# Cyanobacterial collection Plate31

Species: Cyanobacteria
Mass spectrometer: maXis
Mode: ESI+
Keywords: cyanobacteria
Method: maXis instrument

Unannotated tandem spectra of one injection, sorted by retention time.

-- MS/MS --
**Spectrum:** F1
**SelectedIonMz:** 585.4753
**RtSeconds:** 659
585.4697, 999
583.4038, 240
243.9381, 99
537.5228, 79
582.4991, 79
327.2418, 76
333.2098, 73
551.8283, 70
541.4185, 66
216.9141, 65
313.2782, 65
337.2070, 65
447.8965, 65
583.4462, 65
142.0704, 61
158.9612, 61
165.0828, 61
379.9269, 61
109.0955, 59
279.2820, 59
314.1736, 59
406.2949, 59

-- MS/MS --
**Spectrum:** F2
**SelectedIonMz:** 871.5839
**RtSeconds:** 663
593.2737, 999
592.2707, 706
871.5742, 491
533.2526, 420
594.2795, 360
226.9527, 172
595.2826, 152
534.2573, 107
535.2622, 77
328.9236, 72
158.9668, 62
515.8942, 51
494.5749, 47
867.5726, 46
223.1289, 45
547.4771, 44
176.9207, 43
585.0853, 43
51.0821, 42
321.2479, 42
504.3913, 42
358.1769, 41

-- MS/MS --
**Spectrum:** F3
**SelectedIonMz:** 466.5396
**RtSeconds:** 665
466.5363, 999
464.5126, 86
301.2176, 52
143.9755, 46
161.0002, 45
199.7665, 45
202.8925, 45
464.3582, 45
242.2790, 42
244.9324, 41
330.2759, 40
401.2867, 40
445.1295, 36
135.0809, 34
158.9688, 34
370.2022, 34
329.2485, 32
350.8144, 30
399.1676, 25
463.3661, 24

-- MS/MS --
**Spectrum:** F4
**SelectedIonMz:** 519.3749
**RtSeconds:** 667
519.3700, 999
111.1198, 640
270.3146, 503
200.1811, 488
336.2490, 450
392.3628, 427
201.1558, 397
503.0664, 397
498.7236, 366
175.1100, 359
270.2779, 359
237.0995, 351
500.8904, 351
506.8410, 343
143.0909, 328
186.2020, 320
376.7871, 320
489.7860, 320
516.5229, 320
243.9399, 305
431.0339, 305
517.3842, 305

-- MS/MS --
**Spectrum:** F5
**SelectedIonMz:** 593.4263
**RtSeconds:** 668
523.3781, 999
497.2809, 717
524.3829, 488
441.2133, 174
498.2874, 149
591.4893, 131
590.3932, 115
591.4540, 113
525.3801, 112
553.3443, 104
591.4142, 97
111.1156, 75
340.3668, 73
388.1830, 67
554.3305, 64
313.2097, 58
180.9276, 53
584.4225, 52
204.9016, 51
414.7169, 50
436.3385, 50
551.4251, 50

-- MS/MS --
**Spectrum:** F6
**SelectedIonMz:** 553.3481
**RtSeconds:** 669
497.2831, 999
498.2866, 362
441.2141, 137
550.6319, 80
499.2910, 60
385.1522, 58
62.0429, 50
550.4136, 49
442.2209, 47
443.2375, 42
486.3403, 42
551.6271, 41
169.1133, 38
415.2780, 38
500.3032, 38
221.8301, 37
495.9067, 37
316.3323, 37
471.2210, 37
550.4527, 37
142.0789, 36
473.3533, 35

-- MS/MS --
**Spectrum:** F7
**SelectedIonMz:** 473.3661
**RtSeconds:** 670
473.3604, 999
471.0970, 68
471.3470, 65
384.9469, 56
385.9432, 55
470.3322, 55
251.0500, 50
195.0963, 47
336.2996, 47
430.9052, 47
132.9748, 46
270.9848, 46
430.3229, 46
333.1863, 45
470.3867, 44
362.9207, 42
435.0506, 42
443.2290, 42
243.9489, 41
164.1416, 40
243.9831, 40
435.2208, 40

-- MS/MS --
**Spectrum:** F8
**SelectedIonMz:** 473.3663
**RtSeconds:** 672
473.3614, 999
471.3340, 231
116.0506, 155
229.9913, 90
470.3274, 73
471.2260, 73
310.3234, 72
226.1832, 70
299.9567, 69
123.1122, 67
365.2202, 67
200.9487, 66
410.3092, 64
363.1616, 63
172.1117, 61
202.0590, 61
134.9970, 60
457.2727, 60
227.9435, 54
402.4618, 54
408.1920, 54
226.9542, 52

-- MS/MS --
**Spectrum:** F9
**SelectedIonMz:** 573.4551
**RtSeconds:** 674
573.4492, 999
319.2291, 207
371.1659, 198
320.2361, 114
158.0787, 79
570.8320, 79
132.9906, 70
167.0068, 70
565.9165, 70
70.8870, 69
540.3661, 69
453.3493, 67
330.0325, 66
509.1671, 66
450.3964, 64
540.8705, 63
319.1718, 61
187.1121, 60
287.1942, 60
319.1469, 60
488.8333, 60
216.0890, 58

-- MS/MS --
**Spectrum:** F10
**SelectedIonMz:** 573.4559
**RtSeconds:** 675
319.2243, 999
320.2292, 495
447.9352, 286
509.9869, 272
551.4070, 254
352.2823, 245
570.4310, 241
116.0674, 236
158.9717, 236
371.1613, 232
570.8294, 232
226.9570, 223
372.1586, 223
245.1921, 218
233.1372, 209
171.0971, 204
189.0929, 204
332.2873, 204
107.0821, 200
312.7250, 200
571.4929, 195
268.9652, 191

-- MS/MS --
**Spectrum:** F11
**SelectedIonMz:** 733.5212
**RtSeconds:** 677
430.9170, 999
226.9499, 841
621.3913, 841
494.5645, 802
226.9797, 775
241.1041, 710
535.4948, 696
158.0557, 683
321.8896, 683
399.2615, 657
731.4798, 657
194.1097, 644
294.9258, 644
297.2154, 644
498.8669, 644
704.5251, 644
265.1183, 618
158.9678, 591
506.4210, 591
522.5891, 591
494.3432, 578
184.8940, 565

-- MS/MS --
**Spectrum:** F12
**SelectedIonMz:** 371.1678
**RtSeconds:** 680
105.0693, 999
240.2283, 593
369.4247, 593
158.9676, 582
145.0726, 571
147.1152, 527
107.0884, 505
340.1990, 505
119.0854, 494
235.2418, 494
137.0391, 483
296.2893, 483
342.2221, 483
305.1797, 472
148.1071, 461
115.0448, 439
129.0694, 439
221.0902, 439
283.3174, 439
301.1393, 439
117.0666, 417
139.0496, 417

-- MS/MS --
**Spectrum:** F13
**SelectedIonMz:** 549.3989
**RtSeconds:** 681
549.3911, 999
547.3405, 74
509.3922, 55
547.4295, 55
135.1138, 53
215.1803, 52
162.1408, 50
225.0417, 49
210.1305, 48
309.9841, 47
405.7513, 47
508.5435, 47
538.1944, 47
540.8386, 46
242.2233, 45
164.9455, 43
540.5286, 42
547.5753, 42
323.1963, 41
255.2005, 41
171.1084, 39
195.1072, 39

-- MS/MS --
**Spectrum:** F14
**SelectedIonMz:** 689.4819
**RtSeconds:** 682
689.4768, 999
686.4380, 110
687.4402, 105
685.4400, 51
677.5762, 45
686.9520, 42
339.2955, 40
555.0249, 40
619.5473, 34
351.1167, 33
488.7854, 33
216.9360, 32
439.2743, 32
672.2043, 32
219.1224, 31
252.8759, 31
270.9160, 31
449.3634, 31
686.5197, 31
647.6494, 30
267.0189, 29
640.4672, 28

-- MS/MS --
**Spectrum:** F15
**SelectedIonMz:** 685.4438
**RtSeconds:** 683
685.4373, 999
683.4969, 339
226.9492, 206
359.0295, 165
683.5547, 165
549.3948, 152
577.3522, 145
158.9645, 135
613.4987, 135
256.0666, 130
226.0464, 128
412.8466, 128
304.0946, 123
285.1447, 113
334.3245, 113
202.1589, 110
314.1896, 110
381.3008, 110
453.3337, 110
483.3848, 108
162.8972, 106
549.4734, 103

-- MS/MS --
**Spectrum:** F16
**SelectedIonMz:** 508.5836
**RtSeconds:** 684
508.5768, 999
284.2873, 52
371.1613, 48
506.4767, 43
270.3098, 41
256.2613, 38
170.1595, 36
374.2060, 36
135.1135, 33
227.1755, 33
264.0639, 33
308.6924, 31
323.2849, 31
82.0314, 30
198.8444, 28
285.2993, 28
134.0624, 28
441.6710, 27
471.3652, 27
271.3167, 27
505.3888, 27
256.3026, 26

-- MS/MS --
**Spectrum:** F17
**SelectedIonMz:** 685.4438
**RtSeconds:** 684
682.4908, 999
683.4899, 790
683.4399, 573
235.1342, 530
617.5316, 530
226.9631, 504
484.8376, 495
549.4257, 495
191.0888, 486
293.0044, 478
411.3065, 443
158.9654, 435
372.2451, 435
225.0417, 426
331.6871, 426
130.1622, 417
402.9259, 417
681.4561, 417
119.0849, 408
329.2451, 408
551.1904, 408
615.4611, 408

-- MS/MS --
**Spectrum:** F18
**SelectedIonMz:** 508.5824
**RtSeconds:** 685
508.5769, 999
506.4672, 101
256.2627, 74
284.2920, 45
270.3111, 45
256.2951, 41
378.3488, 38
248.8001, 36
158.9686, 35
258.2653, 33
506.4073, 33
219.2194, 33
329.2527, 32
228.2359, 30
427.1126, 30
257.2647, 29
371.1545, 29
404.1418, 29
496.0773, 28
257.3003, 28
475.9006, 28
313.3257, 27

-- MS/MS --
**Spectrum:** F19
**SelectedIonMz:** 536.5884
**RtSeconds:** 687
284.2976, 999
533.4481, 804
534.4593, 804
492.5486, 661
533.3650, 652
533.5597, 483
183.1187, 466
236.8978, 449
524.6521, 449
529.3534, 415
162.9607, 406
337.3846, 406
203.1817, 389
534.2780, 389
158.9662, 381
349.2583, 372
444.3821, 372
262.8530, 364
335.2494, 364
516.1169, 364
252.9740, 355
441.2955, 347

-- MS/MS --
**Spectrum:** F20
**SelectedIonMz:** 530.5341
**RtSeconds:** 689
528.5246, 999
528.6794, 886
298.3505, 576
461.0696, 576
393.0288, 566
227.0044, 535
338.4174, 535
284.3371, 515
528.9215, 463
513.8645, 453
496.4316, 443
235.1970, 432
277.2563, 432
528.5665, 432
372.0058, 422
200.0658, 412
426.6851, 412
121.0145, 381
438.9252, 381
528.2168, 381
310.9049, 360
325.2060, 360

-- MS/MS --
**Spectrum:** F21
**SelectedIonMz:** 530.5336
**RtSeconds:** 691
227.0038, 999
528.6708, 655
159.0013, 487
528.5508, 424
175.1737, 418
528.9803, 418
191.1574, 387
122.9952, 381
484.0872, 331
184.1506, 293
395.7281, 293
244.0018, 287
418.2284, 287
397.0041, 275
329.3161, 269
452.5226, 269
465.0052, 269
183.1553, 262
530.5262, 262
527.3062, 256
492.4123, 250
497.3982, 250

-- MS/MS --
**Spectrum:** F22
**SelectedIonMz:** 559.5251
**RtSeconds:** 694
559.5200, 999
556.4680, 225
557.4437, 200
185.1519, 125
335.1942, 122
518.4246, 122
394.3828, 115
557.5902, 112
261.1484, 110
170.1180, 108
461.3129, 105
557.3802, 105
386.3455, 103
337.2086, 100
405.8476, 100
226.9575, 98
536.5567, 98
221.0056, 95
477.3470, 93
484.4936, 90
534.1070, 90
557.2252, 90

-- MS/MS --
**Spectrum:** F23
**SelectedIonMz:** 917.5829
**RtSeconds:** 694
522.5958, 999
523.5997, 363
226.9529, 288
593.2739, 239
917.5854, 190
915.6062, 184
913.6093, 179
591.2444, 173
410.2296, 160
592.2902, 147
565.2376, 141
371.1823, 137
263.1172, 130
266.2158, 130
479.8506, 130
416.3935, 124
532.2425, 124
610.2701, 124
483.2746, 122
769.6814, 122
512.8298, 117
545.2307, 117

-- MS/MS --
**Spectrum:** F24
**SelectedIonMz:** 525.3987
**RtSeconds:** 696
522.5963, 999
525.3914, 668
523.6018, 454
270.3144, 58
271.3161, 43
130.1562, 28
523.7080, 26
522.5210, 24
438.3303, 24
523.3613, 21
101.9213, 21
320.8589, 20
261.0738, 19
183.8080, 18
367.9026, 18
157.9509, 17
186.8914, 17
396.7964, 17
270.2733, 16
286.3041, 16
310.3128, 16
457.9581, 16

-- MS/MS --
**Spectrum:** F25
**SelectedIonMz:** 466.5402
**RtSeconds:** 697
466.5334, 999
226.2550, 99
184.8916, 92
196.0140, 86
464.3817, 86
158.9605, 82
329.2335, 82
226.9410, 80
259.7891, 78
242.2800, 76
411.2410, 76
259.9174, 74
225.9168, 72
243.9386, 71
463.2502, 71
270.2994, 69
364.2965, 69
464.5189, 57
464.2828, 53

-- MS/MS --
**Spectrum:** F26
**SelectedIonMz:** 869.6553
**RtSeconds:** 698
593.2722, 999
533.2499, 473
594.2670, 459
592.2681, 450
226.9511, 258
595.2958, 136
477.3064, 132
473.1371, 128
867.5582, 128
158.9631, 126
867.6354, 117
368.3300, 115
240.1455, 113
473.8429, 107
521.2407, 107
515.3596, 105
865.8188, 105
866.2698, 105
225.1545, 103
362.9207, 103
651.9178, 103
255.2093, 101

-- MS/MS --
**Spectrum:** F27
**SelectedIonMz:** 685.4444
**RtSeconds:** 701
683.5690, 999
665.4682, 916
552.9229, 860
682.6271, 805
387.2518, 791
683.4592, 735
163.1274, 722
466.2869, 722
672.0091, 722
584.3563, 708
276.1280, 694
523.5416, 694
637.3895, 694
664.9237, 694
586.7112, 666
175.9736, 652
473.3961, 652
494.8828, 652
611.0375, 652
651.5917, 652
682.1124, 652
487.9431, 638

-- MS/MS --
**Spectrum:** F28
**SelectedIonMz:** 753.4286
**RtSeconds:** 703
685.4333, 999
686.4401, 539
753.4260, 270
709.3548, 231
710.3825, 196
687.4356, 194
711.3776, 192
709.3864, 184
494.2590, 157
749.6188, 153
750.5127, 149
751.5320, 149
712.3820, 127
713.3744, 121
447.2833, 116
688.4457, 112
243.9382, 110
693.5906, 104
94.0657, 96
204.1234, 96
213.1552, 92
691.5114, 92

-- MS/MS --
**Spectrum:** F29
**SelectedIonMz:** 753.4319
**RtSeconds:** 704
685.4338, 999
686.4334, 462
687.4371, 282
711.3832, 196
753.4251, 156
709.3891, 151
750.4957, 137
294.9345, 123
749.5150, 106
158.9551, 95
215.0188, 93
149.0112, 82
413.2120, 79
475.3837, 76
447.8936, 74
693.3230, 74
252.8679, 73
477.3839, 73
653.6203, 73
710.3610, 73
686.5846, 71
751.4865, 71

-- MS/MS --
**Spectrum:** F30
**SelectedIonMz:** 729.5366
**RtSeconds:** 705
685.4333, 999
686.4366, 751
687.4405, 297
729.5266, 122
688.4424, 58
689.4336, 15
727.5028, 11
686.3550, 11
